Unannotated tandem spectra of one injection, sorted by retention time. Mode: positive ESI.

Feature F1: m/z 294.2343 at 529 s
117.0891, 0.61 | 119.0883, 0.46 | 150.1361, 0.66 | 199.0013, 0.74 | 203.1840, 0.41 | 212.9288, 0.51 | 214.9186, 0.47 | 222.9494, 0.73 | 225.1495, 0.64 | 231.8992, 0.64 | 232.9271, 0.50 | 244.1446, 0.44 | 250.9444, 0.54 | 254.9903, 0.63 | 257.2439, 0.37 | 268.8756, 0.40 | 275.2332, 0.69 | 275.2596, 0.69 | 278.9047, 0.59 | 281.0846, 1.00 | 292.1793, 0.54 | 292.2303, 0.60 | 294.2371, 0.66

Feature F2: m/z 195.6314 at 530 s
97.1003, 0.51 | 116.0048, 0.29 | 131.0039, 0.36 | 138.9641, 0.54 | 139.1138, 0.34 | 140.9189, 0.31 | 148.0984, 0.54 | 152.9479, 0.50 | 156.9576, 0.31 | 157.0996, 0.09 | 157.9559, 0.39 | 161.9503, 0.44 | 166.1151, 0.47 | 174.9726, 1.00 | 179.0145, 0.49 | 184.1252, 0.47 | 193.9747, 0.45

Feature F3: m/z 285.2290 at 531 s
117.0891, 0.72 | 157.9633, 0.47 | 160.9218, 0.67 | 163.1523, 0.75 | 185.1197, 0.72 | 195.2121, 0.88 | 200.9279, 0.58 | 204.8914, 0.75 | 205.1050, 0.84 | 207.0408, 0.53 | 207.0637, 0.23 | 236.1375, 0.61 | 242.9589, 0.97 | 245.0716, 0.42 | 245.8912, 0.67 | 246.1127, 0.33 | 257.1003, 1.00 | 260.9094, 0.67 | 263.0792, 0.18 | 263.9025, 0.63 | 265.1544, 0.74 | 269.9141, 0.75 | 273.9445, 0.79 | 281.0746, 0.65 | 282.2295, 0.46 | 283.0889, 0.70 | 283.2275, 0.68

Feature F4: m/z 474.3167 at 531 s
109.0972, 0.58 | 208.9109, 0.48 | 251.9094, 0.81 | 319.9068, 0.60 | 321.0105, 0.73 | 321.1459, 0.71 | 347.2249, 0.71 | 363.2191, 1.00 | 364.8471, 0.94 | 369.0265, 0.76 | 387.1633, 0.60 | 394.8322, 0.66 | 407.8893, 0.66 | 409.2321, 0.68 | 410.1572, 0.56 | 413.1280, 0.66 | 416.8637, 0.61 | 429.8689, 0.47 | 431.2060, 0.56 | 433.1286, 0.58 | 446.3370, 0.71 | 454.9416, 0.58 | 457.7543, 0.82 | 471.3777, 0.68 | 472.1942, 0.60 | 472.2546, 0.79 | 472.3281, 0.65 | 472.3714, 0.50

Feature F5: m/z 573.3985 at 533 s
122.1199, 0.17 | 172.9513, 0.15 | 214.9184, 0.15 | 297.8841, 0.15 | 342.8393, 0.21 | 364.8581, 0.15 | 372.1543, 0.15 | 427.8379, 0.13 | 430.8340, 0.13 | 448.9245, 0.21 | 449.8773, 0.20 | 451.8158, 0.18 | 457.2051, 0.12 | 476.7991, 0.17 | 493.1491, 0.12 | 502.8292, 0.22 | 512.8015, 0.14 | 514.5551, 0.14 | 527.8042, 0.13 | 531.2413, 0.18 | 533.8484, 0.16 | 534.2344, 0.13 | 546.2444, 0.22 | 551.0709, 0.19 | 570.3799, 0.13 | 570.4560, 0.13 | 571.8487, 0.15 | 573.3943, 1.00

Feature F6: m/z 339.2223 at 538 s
137.0012, 0.42 | 182.0851, 0.66 | 185.0466, 0.49 | 212.9955, 0.45 | 217.1373, 0.47 | 232.9361, 0.59 | 254.9172, 0.52 | 268.9570, 0.57 | 271.9236, 0.40 | 282.9315, 0.37 | 286.0278, 0.72 | 292.9003, 0.40 | 293.1659, 0.54 | 305.9084, 0.51 | 313.2150, 1.00 | 314.2119, 0.43 | 315.0480, 0.47 | 321.2099, 0.37 | 322.2231, 0.52 | 322.2481, 0.70 | 323.1556, 0.45 | 326.1731, 0.39 | 329.8762, 0.52 | 331.2086, 0.48 | 331.8804, 0.58 | 332.1776, 0.67 | 335.2041, 0.41 | 335.9692, 0.41

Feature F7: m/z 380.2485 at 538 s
112.9849, 0.32 | 162.0667, 0.41 | 167.0340, 0.44 | 173.0038, 0.44 | 184.0469, 0.32 | 250.9065, 0.34 | 273.8457, 0.39 | 277.1270, 0.29 | 291.1499, 0.37 | 295.1902, 0.37 | 299.1179, 0.43 | 305.0845, 0.48 | 311.1311, 0.32 | 313.2099, 0.41 | 314.9210, 0.40 | 319.0676, 0.57 | 323.1270, 0.46 | 323.2164, 0.32 | 328.3751, 0.41 | 331.2322, 0.33 | 337.9115, 0.40 | 338.2223, 0.32 | 339.1775, 1.00 | 339.2227, 0.87 | 341.2467, 0.38 | 349.8797, 0.39 | 358.3531, 0.40 | 360.1928, 0.32

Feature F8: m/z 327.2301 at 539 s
98.0690, 0.50 | 174.9926, 0.54 | 199.9621, 0.34 | 227.2045, 0.45 | 228.2009, 0.37 | 238.8687, 0.42 | 239.9889, 0.45 | 241.1118, 0.46 | 244.1510, 0.35 | 245.8944, 0.53 | 248.2453, 0.31 | 249.0608, 0.44 | 257.1579, 0.43 | 263.9091, 0.32 | 267.2736, 0.55 | 268.2630, 0.43 | 272.8923, 0.44 | 281.9056, 0.41 | 285.0736, 0.44 | 285.2725, 0.47 | 289.2495, 0.34 | 304.9389, 0.37 | 309.2888, 0.33 | 313.2083, 0.39 | 316.2392, 0.33 | 322.9021, 0.41 | 325.2730, 0.31 | 327.2273, 1.00

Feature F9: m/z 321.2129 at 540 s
107.0833, 0.26 | 128.8751, 0.30 | 130.0111, 0.21 | 163.1473, 0.78 | 181.1579, 0.43 | 185.8593, 0.12 | 196.9250, 0.55 | 203.9361, 0.30 | 209.1583, 0.25 | 213.0799, 0.54 | 214.1875, 0.12 | 225.1257, 0.36 | 234.9015, 0.63 | 239.0470, 0.18 | 241.8412, 0.32 | 250.9382, 0.29 | 265.2549, 0.46 | 275.0387, 0.30 | 280.9380, 0.25 | 284.8452, 0.22 | 285.9036, 0.15 | 285.9507, 0.20 | 298.9153, 0.27 | 299.6998, 0.14 | 299.8924, 0.33 | 301.1753, 0.18 | 319.2634, 0.22 | 321.2082, 1.00

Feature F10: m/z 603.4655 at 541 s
194.0274, 0.32 | 319.1851, 0.25 | 319.8855, 0.42 | 321.2175, 0.43 | 339.2213, 0.53 | 340.2227, 0.32 | 341.2292, 0.30 | 357.2361, 1.00 | 358.2349, 0.27 | 359.2463, 0.24 | 381.8749, 0.30 | 406.8257, 0.30 | 444.7586, 0.28 | 451.2923, 0.46 | 459.8718, 0.40 | 468.9283, 0.25 | 478.7865, 0.28 | 491.3891, 0.26 | 496.8093, 0.38 | 506.9190, 0.43 | 525.1352, 0.33 | 550.7916, 0.32 | 551.2351, 0.44 | 552.2598, 0.42 | 557.7216, 0.41 | 561.0803, 0.26 | 574.7401, 0.29 | 601.4692, 0.25

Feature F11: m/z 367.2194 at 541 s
126.0726, 0.21 | 161.9807, 0.28 | 188.9332, 0.41 | 255.0444, 0.18 | 270.8753, 0.32 | 296.8590, 0.54 | 300.8815, 0.41 | 304.9632, 0.12 | 319.9673, 0.39 | 321.2183, 0.34 | 322.2131, 0.46 | 324.2437, 0.58 | 326.0800, 0.17 | 326.7879, 0.17 | 326.9533, 0.31 | 329.1111, 0.35 | 339.2147, 1.00 | 339.2585, 0.35 | 340.2154, 0.31 | 351.3021, 0.41 | 357.2316, 0.54 | 364.7256, 0.51 | 365.2690, 0.25

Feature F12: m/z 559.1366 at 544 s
231.1332, 0.62 | 240.9198, 0.96 | 282.8743, 0.73 | 294.1301, 1.00 | 372.8758, 0.77 | 382.8231, 0.69 | 421.1296, 0.56 | 422.2242, 0.85 | 424.8315, 0.56 | 425.2580, 0.75 | 436.8572, 0.69 | 462.2368, 0.81 | 464.8104, 0.88 | 475.2626, 0.54 | 490.8372, 0.87 | 492.8485, 0.83 | 497.3626, 0.62 | 501.6923, 0.58 | 514.1398, 0.63 | 517.2702, 0.63 | 519.7335, 0.65 | 520.1553, 0.77 | 522.7759, 0.62 | 528.7181, 0.92 | 539.2151, 0.63 | 539.4092, 0.63 | 540.3473, 0.85 | 549.2046, 0.79

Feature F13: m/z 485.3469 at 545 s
168.1671, 0.16 | 272.9153, 0.21 | 289.2122, 0.21 | 314.8578, 0.17 | 364.3878, 0.20 | 387.2849, 0.22 | 390.8470, 0.19 | 398.2782, 0.26 | 405.8556, 0.23 | 422.0943, 0.21 | 424.1694, 0.17 | 424.2014, 0.18 | 428.8702, 0.17 | 429.8609, 0.18 | 432.8566, 0.20 | 438.8641, 0.17 | 439.7938, 0.19 | 440.8604, 0.25 | 443.1685, 0.21 | 446.7912, 0.16 | 446.8679, 0.16 | 455.2813, 0.22 | 458.8275, 0.20 | 459.8079, 0.19 | 460.2089, 0.21 | 464.8705, 0.18 | 482.3051, 0.21 | 485.3432, 1.00

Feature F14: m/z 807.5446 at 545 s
343.2266, 0.60 | 400.2176, 0.43 | 492.8187, 0.43 | 493.8171, 0.53 | 495.2944, 0.50 | 534.2445, 0.66 | 536.7759, 0.41 | 537.4166, 0.39 | 578.7333, 0.50 | 595.1691, 0.43 | 603.7201, 0.57 | 628.1179, 0.54 | 632.7472, 0.50 | 633.6931, 0.61 | 676.2461, 0.36 | 686.6612, 0.56 | 695.7178, 0.67 | 716.7379, 0.36 | 720.6195, 0.44 | 743.9994, 0.43 | 744.4280, 0.59 | 758.0291, 0.51 | 759.1191, 0.50 | 776.3405, 0.56 | 783.6450, 0.40 | 789.6361, 0.59 | 803.8513, 0.54 | 807.5490, 1.00

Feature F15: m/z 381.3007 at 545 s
123.1200, 0.23 | 125.0119, 0.14 | 223.0505, 0.26 | 234.9029, 0.18 | 251.0769, 0.06 | 276.1746, 0.11 | 278.8583, 0.14 | 293.8920, 0.23 | 295.1891, 0.06 | 295.3087, 0.23 | 311.9283, 0.26 | 312.8810, 0.24 | 312.9127, 0.14 | 313.2047, 0.24 | 315.1719, 0.24 | 331.2144, 0.15 | 338.3361, 0.23 | 339.8817, 0.33 | 346.0179, 0.19 | 350.0549, 0.23 | 350.6953, 0.14 | 352.1419, 0.09 | 352.8626, 0.18 | 352.9373, 0.20 | 355.9029, 0.13 | 379.1624, 0.25 | 381.2983, 1.00

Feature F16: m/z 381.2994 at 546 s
176.0439, 0.10 | 204.8460, 0.11 | 218.8923, 0.09 | 226.0578, 0.09 | 237.1626, 0.11 | 271.1505, 0.15 | 287.3347, 0.13 | 309.1419, 0.10 | 310.8754, 0.14 | 312.8775, 0.10 | 313.1972, 0.10 | 314.9213, 0.09 | 322.6984, 0.10 | 322.8914, 0.13 | 323.8965, 0.11 | 333.0413, 0.10 | 336.7721, 0.10 | 338.3507, 0.17 | 341.2765, 0.15 | 347.0546, 0.13 | 349.2181, 0.11 | 350.2667, 0.11 | 354.8867, 0.10 | 359.2846, 0.09 | 368.9503, 0.10 | 371.2691, 0.11 | 377.2600, 0.10 | 381.2985, 1.00

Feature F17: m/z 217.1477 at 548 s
130.9993, 0.98 | 152.1655, 1.00 | 160.1102, 0.63 | 164.2081, 0.72 | 165.1959, 0.33 | 174.9739, 0.54 | 193.9496, 0.41 | 208.1381, 0.85 | 214.9738, 0.09 | 215.1225, 0.74

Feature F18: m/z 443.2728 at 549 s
99.8973, 0.32 | 112.9046, 0.31 | 278.8615, 0.20 | 283.9428, 0.33 | 323.2254, 0.23 | 324.2471, 0.34 | 332.8995, 0.25 | 338.9031, 0.21 | 341.2318, 0.72 | 343.2448, 0.23 | 344.8015, 0.22 | 347.2471, 0.12 | 354.6542, 0.14 | 358.6959, 0.14 | 359.2445, 0.27 | 360.2609, 0.37 | 361.2582, 0.12 | 365.1434, 0.22 | 397.2564, 0.22 | 398.8656, 0.25 | 402.1813, 0.07 | 416.2791, 0.17 | 419.1896, 0.22 | 436.0932, 0.06 | 441.2670, 0.23 | 441.3241, 1.00 | 441.4969, 0.20 | 443.2687, 0.25

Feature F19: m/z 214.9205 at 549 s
114.0890, 0.77 | 121.0804, 0.92 | 132.8956, 0.42 | 146.0770, 0.21 | 170.0032, 0.91 | 170.9563, 0.68 | 171.0913, 0.73 | 173.9311, 0.85 | 176.1204, 0.86 | 176.1864, 0.39 | 181.1551, 0.47 | 182.9397, 0.61 | 185.1305, 0.67 | 186.1115, 0.61 | 189.1601, 0.67 | 196.1246, 0.73 | 200.9448, 0.74 | 201.9243, 0.36 | 208.1412, 1.00 | 212.1517, 0.97 | 213.1378, 0.77

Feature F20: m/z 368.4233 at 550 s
134.9060, 0.04 | 197.1203, 0.46 | 211.8172, 0.04 | 223.0444, 0.14 | 224.0436, 0.07 | 246.1625, 0.28 | 252.1304, 0.21 | 257.1099, 0.04 | 257.8854, 0.40 | 274.0005, 0.04 | 279.8754, 0.40 | 300.2163, 0.56 | 307.0540, 0.47 | 316.3663, 0.27 | 322.8697, 0.32 | 324.3366, 0.38 | 325.9326, 0.42 | 330.3858, 0.15 | 344.0596, 0.46 | 345.2671, 0.33 | 346.1287, 0.24 | 350.1030, 0.08 | 366.2236, 0.29 | 366.2730, 0.44 | 368.4250, 1.00

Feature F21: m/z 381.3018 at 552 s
105.0307, 0.66 | 166.0559, 0.50 | 194.9119, 1.00 | 232.9268, 0.41 | 266.0649, 0.77 | 285.1570, 0.69 | 301.0885, 0.60 | 311.9102, 0.41 | 313.2007, 0.41 | 313.2253, 0.69 | 314.2117, 0.50 | 314.8819, 0.47 | 316.8827, 0.66 | 317.0845, 0.46 | 319.8601, 0.60 | 321.2703, 0.54 | 329.9337, 0.46 | 330.8990, 0.44 | 331.2290, 0.63 | 335.1092, 0.46 | 349.9464, 0.61 | 359.0648, 0.73 | 359.2118, 0.51 | 360.2492, 0.61 | 360.7892, 0.54 | 362.8549, 0.60 | 373.3523, 0.41 | 373.4138, 0.50

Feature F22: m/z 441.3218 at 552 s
114.9488, 0.23 | 222.9046, 0.20 | 265.9643, 0.24 | 320.8996, 0.20 | 323.2253, 0.33 | 337.1329, 0.25 | 340.2478, 0.31 | 341.2414, 0.39 | 359.2608, 0.31 | 360.2454, 0.17 | 371.2148, 0.32 | 372.2463, 0.15 | 375.1992, 0.28 | 383.8669, 0.16 | 386.8654, 0.22 | 396.8459, 0.19 | 397.2620, 0.26 | 397.3017, 0.27 | 399.1671, 0.20 | 403.2905, 0.32 | 408.9339, 0.36 | 415.2688, 0.41 | 416.3557, 0.20 | 416.9038, 0.22 | 420.1630, 0.27 | 423.8115, 0.16 | 439.2968, 0.30 | 441.3180, 1.00

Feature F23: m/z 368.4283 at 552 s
196.0298, 0.70 | 270.8782, 0.95 | 277.0771, 0.79 | 282.9915, 0.55 | 294.9118, 0.50 | 297.9012, 0.32 | 302.8857, 0.37 | 305.1086, 0.64 | 305.2302, 0.79 | 307.1862, 0.73 | 307.3012, 0.16 | 315.8885, 0.73 | 317.7081, 0.79 | 321.1990, 0.71 | 326.8737, 0.71 | 333.0733, 0.21 | 336.7715, 0.36 | 338.8734, 0.64 | 341.0187, 0.89 | 345.2704, 0.93 | 360.2454, 0.54 | 361.1860, 1.00 | 363.7457, 0.37 | 366.7372, 0.87

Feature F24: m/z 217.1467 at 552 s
125.0384, 0.85 | 134.0213, 0.91 | 134.9443, 1.00 | 156.9599, 0.78 | 157.0296, 0.89 | 173.9231, 0.67 | 177.9196, 0.57 | 200.9181, 1.00 | 205.1304, 0.85 | 205.9430, 0.85 | 213.0824, 0.63

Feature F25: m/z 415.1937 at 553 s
116.0543, 0.71 | 121.0675, 0.49 | 172.1419, 0.78 | 181.1287, 0.73 | 211.1712, 0.52 | 243.0648, 0.63 | 245.0845, 0.62 | 276.9423, 0.65 | 278.9185, 0.49 | 282.9087, 0.65 | 300.8851, 0.94 | 300.9203, 0.56 | 304.8594, 0.52 | 309.9121, 0.78 | 329.0321, 0.79 | 350.8894, 0.90 | 353.8388, 0.67 | 366.3613, 0.76 | 366.8488, 0.52 | 368.8782, 0.75 | 369.0157, 1.00 | 374.3379, 0.95 | 375.8517, 0.56 | 380.8268, 0.54 | 381.2538, 0.65 | 389.1860, 0.60 | 390.8704, 0.70 | 413.3228, 0.57

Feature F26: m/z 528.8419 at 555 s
326.6986, 0.75 | 343.9240, 0.75 | 356.8609, 0.96 | 357.1428, 0.57 | 379.0630, 0.92 | 388.8488, 0.53 | 402.4216, 0.24 | 406.8586, 0.63 | 427.2512, 0.75 | 462.7947, 0.35 | 463.1970, 0.63 | 470.8607, 0.45 | 484.1729, 0.22 | 484.8602, 0.49 | 486.8549, 0.51 | 494.8350, 0.75 | 506.8214, 0.75 | 508.4391, 0.51 | 508.7666, 0.49 | 510.0010, 0.78 | 521.7280, 0.63 | 525.3256, 1.00 | 526.5272, 0.53 | 527.3354, 0.67

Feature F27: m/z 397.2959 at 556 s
146.1542, 0.18 | 167.8915, 0.19 | 220.9823, 0.22 | 232.9368, 0.26 | 237.9079, 0.18 | 268.8762, 0.12 | 283.0292, 0.15 | 285.1714, 0.12 | 306.8422, 0.20 | 311.2968, 0.18 | 314.8900, 0.11 | 318.8305, 0.23 | 320.0676, 0.27 | 323.0635, 0.25 | 326.8316, 0.24 | 326.8640, 0.09 | 331.2077, 0.18 | 351.1839, 0.18 | 351.9484, 0.26 | 361.0512, 0.20 | 369.1917, 0.21 | 374.3520, 0.28 | 374.8770, 0.18 | 382.4122, 0.10 | 394.3392, 0.14 | 395.3035, 0.16 | 395.3431, 0.20 | 397.2965, 1.00

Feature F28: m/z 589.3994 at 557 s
212.9204, 0.63 | 231.8693, 0.69 | 302.8865, 0.47 | 325.0217, 0.18 | 338.8560, 0.71 | 376.8702, 0.86 | 386.8469, 0.53 | 402.8523, 0.57 | 407.8457, 0.20 | 472.7266, 0.53 | 480.8347, 0.41 | 496.7566, 0.61 | 500.7899, 0.51 | 515.8610, 0.61 | 518.8105, 0.55 | 535.0865, 0.47 | 545.8182, 0.63 | 548.4980, 1.00 | 548.7961, 0.98 | 549.1177, 0.63 | 549.2016, 0.69 | 552.2027, 0.16 | 581.7186, 0.57 | 586.1499, 0.33 | 586.3088, 0.51 | 587.3688, 0.67 | 587.4025, 0.76 | 587.5278, 0.22

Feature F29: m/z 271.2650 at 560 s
101.0557, 0.29 | 107.0832, 0.10 | 118.9647, 0.18 | 131.1110, 0.36 | 135.1221, 0.25 | 141.1670, 0.30 | 141.1859, 0.09 | 144.0838, 0.33 | 166.9699, 0.26 | 191.9359, 0.37 | 192.0075, 0.37 | 196.2028, 0.27 | 199.1136, 0.20 | 212.1431, 0.21 | 222.1187, 0.03 | 222.9406, 0.26 | 224.9079, 0.21 | 228.2310, 0.19 | 229.9288, 0.23 | 230.1279, 0.26 | 230.9251, 0.25 | 233.1549, 0.24 | 234.9563, 0.26 | 238.1683, 0.30 | 258.1028, 0.45 | 261.2791, 0.40 | 271.2632, 1.00

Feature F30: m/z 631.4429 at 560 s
139.0717, 0.34 | 201.0520, 0.38 | 274.1817, 0.26 | 283.1693, 0.25 | 293.1337, 0.33 | 326.9101, 0.31 | 328.8838, 0.37 | 340.1383, 0.40 | 424.9185, 0.47 | 444.7964, 0.25 | 479.6704, 0.30 | 485.2886, 0.28 | 496.2996, 0.33 | 533.1554, 0.30 | 541.7640, 0.36 | 547.3940, 0.29 | 551.5760, 0.25 | 552.8239, 0.30 | 566.7811, 0.31 | 575.7228, 0.52 | 585.1385, 0.35 | 589.2496, 0.32 | 592.2474, 0.36 | 597.9185, 0.45 | 610.7580, 0.32 | 629.2048, 0.37 | 629.4044, 0.46 | 631.4384, 1.00

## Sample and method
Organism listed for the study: Montastraea annularis
MS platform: maXis
Method: maXis
Title: M annularis microbial community isolates
Keywords: proteomics
Accession: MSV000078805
